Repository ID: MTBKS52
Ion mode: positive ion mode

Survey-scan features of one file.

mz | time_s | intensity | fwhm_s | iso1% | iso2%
381.067 | 85 | 4.4e1 | 6 | - | -
269.969 | 85 | 2.0e1 | 3 | - | -
433.973 | 85 | 1.3e1 | 7 | - | -
134.038 | 85 | 1.3e1 | 3 | - | -
152.050 | 85 | 1.0e1 | 4 | - | -
396.035 | 85 | 9.1e0 | 3 | - | -
227.008 | 88 | 2.7e1 | 3 | - | -
143.030 | 88 | 4.4e1 | 5 | - | -
463.978 | 88 | 1.6e1 | 5 | - | -
148.055 | 88 | 1.4e1 | 4 | - | -
125.021 | 89 | 5.4e1 | 3 | - | -
222.054 | 89 | 5.0e1 | 2 | - | -
113.022 | 89 | 4.4e1 | 5 | - | -
450.975 | 89 | 4.2e1 | 5 | - | -
452.989 | 89 | 2.3e1 | 5 | - | -
440.967 | 89 | 3.6e1 | 4 | - | -
277.030 | 89 | 2.1e1 | 3 | - | -
323.083 | 89 | 1.9e1 | 5 | - | -
406.133 | 89 | 1.9e1 | 3 | - | -
644.157 | 89 | 1.4e1 | 4 | - | -
106.050 | 89 | 8.1e0 | 3 | - | -
111.005 | 90 | 5.6e1 | 2 | - | -
157.007 | 90 | 5.1e1 | 3 | - | -
287.974 | 90 | 2.5e1 | 5 | - | -
126.052 | 90 | 1.3e1 | 4 | - | -
201.950 | 90 | 3.1e1 | 5 | - | -
322.582 | 90 | 2.8e1 | 4 | - | -
335.935 | 90 | 2.5e1 | 6 | - | -
451.977 | 90 | 1.5e1 | 6 | - | -
193.037 | 90 | 1.0e1 | 6 | - | -
229.153 | 91 | 5.5e1 | 5 | - | -
215.013 | 91 | 2.5e1 | 4 | - | -
291.948 | 91 | 2.0e1 | 6 | - | -
148.061 | 91 | 1.3e1 | 3 | - | -
115.038 | 92 | 1.1e1 | 7 | - | -
114.975 | 92 | 9.1e0 | 4 | - | -
158.958 | 93 | 5.9e1 | 3 | - | -
113.966 | 93 | 3.0e1 | 3 | - | -
115.963 | 93 | 7.1e0 | 3 | - | -
153.036 | 93 | 1.3e1 | 3 | - | -
112.953 | 93 | 1.1e1 | 9 | - | -
128.948 | 94 | 3.1e1 | 10 | - | -
104.104 | 94 | 1.2e1 | 5 | - | -
130.966 | 94 | 2.9e1 | 8 | - | -
130.962 | 95 | 3.2e1 | 10 | - | -
170.078 | 95 | 1.6e1 | 7 | - | -
117.932 | 95 | 1.2e1 | 4 | - | -
210.922 | 95 | 7.1e0 | 6 | - | -
337.083 | 96 | 1.2e1 | 4 | - | -
170.084 | 97 | 1.1e1 | 5 | - | -
228.963 | 97 | 4.2e1 | 4 | - | -
211.958 | 97 | 1.5e1 | 3 | - | -
182.080 | 99 | 1.3e1 | 2 | - | -
143.951 | 99 | 1.0e1 | 4 | - | -
124.047 | 100 | 2.0e1 | 4 | - | -
113.961 | 100 | 2.7e1 | 11 | - | -
158.959 | 102 | 5.8e1 | 9 | - | -
101.021 | 102 | 7.1e0 | 4 | - | -
514.115 | 103 | 2.3e1 | 6 | - | -
644.153 | 103 | 1.8e1 | 4 | - | -
323.572 | 103 | 9.1e0 | 6 | - | -
130.964 | 104 | 2.9e1 | 12 | - | -
121.063 | 104 | 1.4e1 | 9 | - | -
114.067 | 105 | 9.1e0 | 3 | - | -
128.953 | 106 | 3.1e1 | 7 | - | -
193.930 | 107 | 7.7e0 | 3 | - | -
141.957 | 108 | 6.0e1 | 23 | - | -
514.119 | 108 | 3.3e1 | 4 | - | -
114.970 | 108 | 1.3e1 | 7 | - | -
290.560 | 108 | 1.2e1 | 2 | - | -
117.928 | 108 | 1.1e1 | 4 | - | -
643.157 | 109 | 5.6e1 | 11 | - | -
158.958 | 109 | 5.5e1 | 4 | - | -
143.960 | 109 | 1.5e1 | 6 | - | -
112.954 | 109 | 9.1e0 | 3 | - | -
219.044 | 110 | 8.1e0 | 3 | - | -
113.032 | 110 | 6.1e1 | 2 | - | -
158.961 | 110 | 4.9e1 | 8 | - | -
114.066 | 111 | 7.1e0 | 3 | - | -
229.150 | 112 | 4.7e1 | 2 | - | -
275.555 | 112 | 3.4e1 | 4 | - | -
334.034 | 112 | 1.2e1 | 4 | - | -
147.043 | 113 | 6.5e1 | 2 | - | -
123.042 | 113 | 6.4e1 | 3 | - | -
298.559 | 113 | 4.9e1 | 3 | - | -
667.051 | 113 | 2.9e1 | 4 | - | -
356.061 | 113 | 1.7e1 | 5 | - | -
189.951 | 113 | 4.3e1 | 3 | - | -
152.052 | 113 | 1.7e1 | 3 | - | -
191.052 | 113 | 7.1e0 | 6 | - | -
299.065 | 114 | 1.8e1 | 4 | - | -
199.934 | 114 | 1.3e1 | 4 | - | -
113.962 | 115 | 4.8e1 | 10 | - | -
145.927 | 115 | 1.3e1 | 9 | - | -
229.151 | 116 | 3.2e1 | 6 | - | -
205.029 | 116 | 2.5e1 | 7 | - | -
349.075 | 117 | 3.1e1 | 3 | - | -
157.994 | 117 | 7.1e0 | 5 | - | -
121.063 | 119 | 2.8e1 | 3 | - | -
186.956 | 119 | 2.1e1 | 9 | - | -
141.957 | 120 | 5.1e1 | 9 | - | -
113.964 | 120 | 3.7e1 | 4 | - | -
130.965 | 122 | 3.7e1 | 6 | - | -
258.135 | 122 | 1.2e1 | 3 | - | -
127.034 | 123 | 8.1e0 | 3 | - | -
116.069 | 124 | 1.7e1 | 4 | - | -
241.151 | 124 | 2.4e1 | 8 | - | -
307.068 | 124 | 1.5e1 | 5 | - | -
114.965 | 125 | 9.1e0 | 4 | - | -
113.961 | 126 | 4.9e1 | 31 | - | -
261.036 | 126 | 1.0e1 | 4 | - | -
141.955 | 126 | 4.9e1 | 16 | - | -
281.042 | 127 | 7.1e0 | 3 | - | -
334.156 | 128 | 4.8e1 | 2 | - | -
112.954 | 128 | 8.1e0 | 6 | - | -
159.962 | 128 | 1.2e1 | 5 | - | -
422.102 | 129 | 2.8e1 | 3 | - | -
157.995 | 129 | 1.2e1 | 5 | - | -
145.922 | 129 | 1.1e1 | 6 | - | -
348.116 | 129 | 1.0e1 | 4 | - | -
128.951 | 131 | 4.1e1 | 19 | - | -
117.931 | 131 | 1.2e1 | 6 | - | -
130.962 | 132 | 5.2e1 | 3 | - | -
145.040 | 132 | 8.1e0 | 3 | - | -
111.017 | 132 | 1.2e1 | 7 | - | -
112.956 | 133 | 1.5e1 | 5 | - | -
269.105 | 134 | 1.5e1 | 3 | - | -
306.033 | 135 | 1.8e1 | 3 | - | -
111.012 | 135 | 1.4e1 | 4 | - | -
157.996 | 135 | 1.2e1 | 3 | - | -
179.067 | 135 | 7.1e0 | 3 | - | -
203.133 | 136 | 2.4e1 | 5 | - | -
117.935 | 136 | 1.2e1 | 4 | - | -
159.965 | 138 | 8.1e0 | 4 | - | -
112.960 | 138 | 1.1e1 | 7 | - | -
141.054 | 138 | 1.1e1 | 5 | - | -
538.122 | 139 | 2.4e1 | 5 | - | -
114.966 | 139 | 1.0e1 | 6 | - | -
158.000 | 140 | 1.1e1 | 5 | - | -
110.016 | 140 | 8.1e0 | 5 | - | -
145.927 | 140 | 1.2e1 | 3 | - | -
283.122 | 141 | 2.3e1 | 3 | - | -
114.973 | 141 | 1.5e1 | 3 | - | -
186.956 | 143 | 2.6e1 | 5 | - | -
156.961 | 144 | 9.1e0 | 5 | - | -
275.877 | 144 | 9.1e0 | 3 | - | -
179.048 | 145 | 1.0e1 | 6 | - | -
111.980 | 146 | 9.8e0 | 4 | - | -
169.048 | 147 | 3.5e1 | 4 | - | -
187.056 | 147 | 2.2e1 | 2 | - | -
139.010 | 147 | 8.6e0 | 5 | - | -
157.027 | 147 | 7.1e0 | 6 | - | -
102.009 | 147 | 7.1e0 | 6 | - | -
114.968 | 148 | 1.6e1 | 3 | - | -
138.057 | 148 | 1.3e1 | 3 | - | -
157.998 | 148 | 1.1e1 | 9 | - | -
141.956 | 149 | 4.3e1 | 29 | - | -
128.947 | 151 | 4.8e1 | 31 | - | -
452.165 | 153 | 2.6e1 | 4 | - | -
338.090 | 154 | 2.0e1 | 5 | - | -
434.155 | 154 | 4.5e1 | 3 | - | -
111.017 | 155 | 1.9e1 | 21 | - | -
145.925 | 155 | 1.4e1 | 9 | - | -
100.508 | 155 | 8.1e0 | 11 | - | -
171.981 | 155 | 7.1e0 | 6 | - | -
338.098 | 156 | 2.8e1 | 6 | - | -
110.013 | 156 | 9.1e0 | 6 | - | -
117.928 | 156 | 9.1e0 | 4 | - | -
114.971 | 157 | 1.4e1 | 10 | - | -
435.152 | 157 | 1.1e1 | 4 | - | -
404.140 | 159 | 4.8e1 | 3 | - | -
117.938 | 159 | 1.0e1 | 4 | - | -
203.135 | 159 | 2.5e1 | 3 | - | -
385.116 | 159 | 1.4e1 | 2 | - | -
115.967 | 160 | 8.1e0 | 5 | - | -
281.144 | 160 | 5.0e1 | 3 | - | -
128.950 | 162 | 4.1e1 | 5 | - | -
145.928 | 162 | 1.4e1 | 5 | - | -
422.152 | 163 | 3.5e1 | 3 | - | -
405.146 | 163 | 2.5e1 | 3 | - | -
173.120 | 163 | 1.1e1 | 3 | - | -
186.958 | 164 | 2.7e1 | 3 | - | -
157.992 | 164 | 1.4e1 | 4 | - | -
422.166 | 165 | 1.1e1 | 5 | - | -
111.980 | 166 | 1.1e1 | 9 | - | -
251.064 | 166 | 7.1e0 | 4 | - | -
130.964 | 166 | 4.7e1 | 32 | - | -
112.953 | 166 | 1.0e1 | 4 | - | -
114.072 | 166 | 7.1e0 | 10 | - | -
128.950 | 168 | 4.6e1 | 4 | - | -
117.932 | 169 | 1.2e1 | 12 | - | -
143.952 | 170 | 1.0e1 | 4 | - | -
114.973 | 170 | 1.0e1 | 5 | - | -
259.038 | 171 | 5.5e1 | 4 | - | -
203.135 | 171 | 3.3e1 | 3 | - | -
110.017 | 172 | 8.0e0 | 5 | - | -
112.015 | 173 | 9.1e0 | 8 | - | -
110.012 | 174 | 9.1e0 | 4 | - | -
156.965 | 174 | 9.1e0 | 3 | - | -
114.968 | 174 | 1.2e1 | 7 | - | -
182.964 | 174 | 1.2e1 | 4 | - | -
102.011 | 174 | 8.5e0 | 5 | - | -
231.166 | 175 | 1.2e1 | 3 | - | -
128.949 | 176 | 4.4e1 | 3 | - | -
130.961 | 176 | 4.0e1 | 7 | - | -
314.173 | 176 | 1.2e1 | 4 | - | -
319.126 | 177 | 6.0e1 | 3 | - | -
128.951 | 178 | 4.9e1 | 12 | - | -
111.018 | 178 | 2.3e1 | 10 | - | -
110.015 | 181 | 1.3e1 | 6 | - | -
113.961 | 181 | 5.5e1 | 70 | - | -
145.933 | 182 | 1.1e1 | 4 | - | -
130.965 | 183 | 5.2e1 | 14 | - | -
112.013 | 183 | 8.1e0 | 3 | - | -
111.016 | 183 | 1.8e1 | 5 | - | -
235.139 | 186 | 4.4e1 | 3 | - | -
114.967 | 186 | 1.2e1 | 5 | - | -
111.981 | 186 | 1.1e1 | 5 | - | -
154.979 | 186 | 1.0e1 | 4 | - | -
182.956 | 186 | 9.1e0 | 4 | - | -
149.039 | 186 | 9.1e0 | 2 | - | -
141.957 | 188 | 3.4e1 | 21 | - | -
157.081 | 188 | 1.6e1 | 5 | - | -
157.999 | 189 | 1.5e1 | 3 | - | -
130.007 | 190 | 9.1e0 | 5 | - | -
111.018 | 190 | 2.3e1 | 10 | - | -
111.969 | 190 | 1.2e1 | 4 | - | -
186.954 | 191 | 2.6e1 | 3 | - | -
192.060 | 192 | 2.0e1 | 4 | - | -
130.963 | 193 | 5.5e1 | 53 | - | -
145.929 | 193 | 1.4e1 | 2 | - | -
249.067 | 193 | 3.0e1 | 3 | - | -
115.963 | 193 | 1.3e1 | 6 | - | -
110.014 | 193 | 9.1e0 | 11 | - | -
112.015 | 193 | 8.1e0 | 2 | - | -
157.998 | 194 | 1.6e1 | 4 | - | -
307.165 | 194 | 6.7e1 | 4 | - | -
111.013 | 194 | 2.1e1 | 3 | - | -
114.968 | 196 | 1.4e1 | 4 | - | -
128.949 | 197 | 4.7e1 | 31 | - | -
158.002 | 197 | 1.1e1 | 3 | - | -
145.924 | 198 | 1.8e1 | 9 | - | -
115.959 | 198 | 1.2e1 | 8 | - | -
186.950 | 198 | 3.0e1 | 10 | - | -
359.221 | 198 | 2.5e1 | 2 | - | -
111.980 | 199 | 1.1e1 | 10 | - | -
100.507 | 199 | 7.1e0 | 9 | - | -
155.032 | 200 | 8.1e0 | 4 | - | -
265.148 | 200 | 2.5e1 | 5 | - | -
171.059 | 200 | 1.6e1 | 4 | - | -
730.157 | 201 | 2.7e1 | 3 | - | -
117.930 | 201 | 7.1e0 | 5 | - | -
111.017 | 203 | 2.8e1 | 14 | - | -
158.002 | 206 | 1.5e1 | 7 | - | -
145.918 | 207 | 1.0e1 | 3 | - | -
100.510 | 207 | 7.1e0 | 4 | - | -
113.959 | 208 | 4.8e1 | 7 | - | -
787.208 | 209 | 4.3e1 | 4 | 38 | -
265.152 | 209 | 7.1e0 | 3 | - | -
130.967 | 209 | 4.1e1 | 5 | - | -
112.013 | 209 | 9.0e0 | 4 | - | -
158.000 | 210 | 1.7e1 | 7 | - | -
611.144 | 211 | 5.1e1 | 4 | - | -
111.984 | 211 | 1.4e1 | 3 | - | -
159.958 | 211 | 1.2e1 | 6 | - | -
111.014 | 212 | 2.1e1 | 5 | - | -
102.010 | 212 | 7.1e0 | 6 | - | -
612.154 | 212 | 1.3e1 | 4 | - | -
141.955 | 213 | 3.3e1 | 20 | - | -
117.087 | 214 | 1.7e1 | 2 | - | -
114.068 | 214 | 8.1e0 | 3 | - | -
117.931 | 214 | 7.1e0 | 5 | - | -
115.964 | 214 | 1.2e1 | 5 | - | -
112.013 | 216 | 1.1e1 | 9 | - | -
563.125 | 216 | 6.3e1 | 3 | - | -
141.953 | 216 | 2.7e1 | 8 | - | -
318.032 | 216 | 1.8e1 | 4 | - | -
619.112 | 216 | 1.2e1 | 5 | - | -
613.123 | 217 | 6.7e1 | 2 | - | -
580.127 | 217 | 6.4e1 | 4 | - | -
608.091 | 217 | 3.6e1 | 3 | 75 | -
112.957 | 217 | 1.1e1 | 3 | - | -
156.962 | 217 | 8.1e0 | 3 | - | -
693.067 | 218 | 5.8e1 | 3 | - | -
438.183 | 218 | 6.3e1 | 3 | - | -
585.189 | 218 | 8.4e0 | 6 | - | -
727.189 | 219 | 1.4e1 | 5 | - | -
467.105 | 220 | 3.8e1 | 4 | - | -
171.982 | 221 | 8.1e0 | 6 | - | -
154.981 | 222 | 1.1e1 | 3 | - | -
115.965 | 222 | 1.0e1 | 3 | - | -
111.017 | 222 | 2.8e1 | 13 | - | -
401.151 | 223 | 5.0e1 | 4 | - | -
243.045 | 223 | 2.8e1 | 3 | - | -
112.011 | 223 | 1.1e1 | 9 | - | -
113.961 | 225 | 4.8e1 | 8 | - | -
186.952 | 225 | 3.1e1 | 8 | - | -
111.979 | 225 | 1.5e1 | 9 | - | -
145.922 | 226 | 1.4e1 | 5 | - | -
420.244 | 226 | 1.0e1 | 4 | - | -
338.541 | 228 | 2.7e1 | 5 | - | -
613.132 | 228 | 6.2e1 | 6 | - | -
563.124 | 228 | 5.8e1 | 3 | - | -
680.057 | 228 | 4.1e1 | 4 | - | -
177.049 | 230 | 2.4e1 | 4 | - | -
145.927 | 230 | 1.3e1 | 6 | - | -
111.974 | 230 | 1.4e1 | 4 | - | -
195.056 | 230 | 9.1e0 | 3 | - | -
582.343 | 231 | 1.3e1 | 5 | - | -
634.049 | 232 | 6.3e1 | 4 | - | -
604.116 | 232 | 2.7e1 | 7 | - | -
407.156 | 232 | 2.4e1 | 5 | - | -
110.016 | 232 | 1.6e1 | 3 | - | -
1161.278 | 232 | 4.1e1 | 2 | - | -
1183.227 | 232 | 1.8e1 | 4 | - | -
595.146 | 232 | 1.5e1 | 4 | - | -
112.016 | 232 | 1.0e1 | 5 | - | -
143.959 | 232 | 8.1e0 | 4 | - | -
102.008 | 233 | 9.1e0 | 2 | - | -
724.068 | 234 | 2.4e1 | 4 | - | -
330.548 | 234 | 1.7e1 | 2 | - | -
112.956 | 235 | 1.2e1 | 3 | - | -
667.082 | 235 | 4.2e1 | 3 | - | -
325.049 | 235 | 8.1e0 | 3 | - | -
1832.403 | 236 | 1.3e1 | 2 | - | -
1272.234 | 236 | 8.1e0 | 3 | - | -
609.130 | 236 | 6.1e1 | 4 | - | -
668.073 | 236 | 1.6e1 | 5 | - | -
100.503 | 237 | 9.1e0 | 9 | - | -
113.960 | 237 | 4.9e1 | 14 | - | -
186.952 | 238 | 3.3e1 | 20 | - | -
640.236 | 238 | 1.9e1 | 4 | - | -
114.966 | 238 | 1.3e1 | 10 | - | -
757.195 | 238 | 4.2e1 | 4 | - | -
111.015 | 239 | 2.9e1 | 6 | - | -
117.951 | 240 | 7.1e0 | 5 | - | -
182.964 | 241 | 7.4e0 | 5 | - | -
337.048 | 241 | 6.0e1 | 5 | - | -
158.007 | 241 | 1.4e1 | 7 | - | -
644.283 | 241 | 8.1e0 | 5 | - | -
145.927 | 242 | 1.4e1 | 4 | - | -
112.957 | 243 | 1.0e1 | 3 | - | -
112.016 | 243 | 9.1e0 | 3 | - | -
128.947 | 243 | 4.4e1 | 7 | - | -
111.017 | 243 | 3.0e1 | 18 | - | -
246.177 | 243 | 1.1e1 | 4 | - | -
130.966 | 244 | 4.8e1 | 8 | - | -
433.101 | 244 | 2.9e1 | 5 | - | -
587.125 | 244 | 5.7e1 | 3 | - | -
547.125 | 244 | 4.5e1 | 4 | - | -
452.217 | 244 | 2.3e1 | 4 | - | -
159.961 | 245 | 1.5e1 | 5 | - | -
727.190 | 245 | 6.7e1 | 3 | - | -
787.212 | 246 | 5.3e1 | 2 | - | -
436.006 | 246 | 4.6e1 | 3 | - | -
699.104 | 246 | 2.4e1 | 3 | - | -
640.266 | 246 | 8.1e0 | 4 | - | -
1037.113 | 246 | 7.1e0 | 4 | - | -
448.094 | 247 | 6.4e1 | 4 | - | -
130.961 | 247 | 4.2e1 | 3 | - | -
151.035 | 247 | 3.8e1 | 3 | - | -
141.957 | 248 | 3.5e1 | 32 | - | -
114.969 | 248 | 1.1e1 | 3 | - | -
375.116 | 248 | 2.5e1 | 2 | - | -
773.171 | 249 | 5.1e1 | 3 | - | -
588.134 | 249 | 2.9e1 | 3 | - | -
618.049 | 250 | 6.0e1 | 5 | - | -
619.058 | 250 | 4.8e1 | 3 | - | -
1129.272 | 250 | 2.8e1 | 3 | - | -
445.099 | 250 | 1.9e1 | 2 | - | -
664.062 | 250 | 4.1e1 | 4 | - | -
592.107 | 250 | 3.4e1 | 4 | 63 | -
591.591 | 250 | 2.3e1 | 2 | - | -
549.128 | 250 | 1.0e1 | 5 | - | -
665.056 | 251 | 2.9e1 | 3 | - | -
186.955 | 251 | 2.8e1 | 3 | - | -
111.982 | 251 | 1.6e1 | 9 | - | -
181.044 | 252 | 4.8e1 | 3 | - | -
157.999 | 252 | 2.0e1 | 5 | - | -
128.950 | 252 | 5.6e1 | 21 | - | -
115.963 | 252 | 9.6e0 | 6 | - | -
130.965 | 253 | 4.6e1 | 9 | - | -
597.155 | 253 | 2.1e1 | 4 | - | -
757.200 | 253 | 1.7e1 | 5 | - | -
112.012 | 254 | 1.4e1 | 9 | - | -
610.258 | 255 | 2.5e1 | 3 | - | -
237.182 | 255 | 4.7e1 | 3 | - | -
117.938 | 255 | 1.5e1 | 4 | - | -
157.994 | 255 | 1.4e1 | 4 | - | -
100.506 | 256 | 7.1e0 | 7 | - | -
169.968 | 257 | 8.1e0 | 3 | - | -
1211.281 | 257 | 4.6e1 | 3 | - | -
529.035 | 257 | 3.4e1 | 3 | - | -
1189.312 | 257 | 3.0e1 | 2 | - | -
114.966 | 257 | 1.2e1 | 8 | - | -
531.035 | 257 | 9.1e0 | 5 | - | -
634.106 | 258 | 1.5e1 | 4 | - | -
636.226 | 258 | 3.1e1 | 3 | - | -
552.301 | 258 | 1.4e1 | 4 | - | -
577.140 | 259 | 1.5e1 | 3 | - | -
